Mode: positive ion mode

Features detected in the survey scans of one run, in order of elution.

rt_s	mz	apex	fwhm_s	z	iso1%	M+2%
5	102.034	8.9e4	7	-	-	-
8	127.039	1.4e5	22	-	-	-
8	113.964	8.9e4	31	-	-	-
8	182.985	7.9e4	6	-	-	-
8	141.959	5.9e4	13	-	-	-
9	143.040	1.1e5	5	-	-	-
9	118.086	9.3e4	6	-	-	-
10	130.008	6.8e4	7	-	-	-
10	167.013	5.0e4	7	-	-	-
12	118.086	1.1e5	31	-	-	-
12	176.032	7.2e4	31	-	-	-
14	120.024	7.7e4	27	-	-	-
15	102.013	7.4e4	20	-	-	-
15	130.008	7.0e4	12	-	-	-
16	172.977	6.6e4	6	1	2	-
17	158.003	1.5e5	26	-	-	-
17	102.034	9.5e4	9	-	-	-
22	102.034	9.8e4	13	-	-	-
25	141.959	5.0e4	18	-	-	-
28	143.040	1.1e5	7	-	-	-
29	172.977	6.5e4	15	-	-	-
32	158.003	1.4e5	9	-	-	-
34	102.013	7.3e4	13	-	-	-
35	127.039	1.4e5	22	-	-	-
35	118.086	1.0e5	9	-	-	-
35	182.985	6.3e4	5	1	3	-
36	190.995	2.8e4	10	-	-	-
37	113.964	7.5e4	7	-	-	-
37	120.024	7.4e4	8	1	2	-
38	143.040	1.0e5	6	-	-	-
38	158.961	8.0e4	7	-	-	-
38	172.977	6.3e4	9	1	2	-
38	141.959	4.6e4	7	-	-	-
39	125.986	9.0e4	28	-	-	-
39	113.964	8.1e4	14	-	-	-
39	112.112	6.3e4	3	-	-	-
41	110.008	4.1e4	3	-	-	-
43	112.112	2.1e5	8	-	-	-
43	129.139	1.9e5	7	-	-	-
43	308.218	3.4e4	9	-	-	-
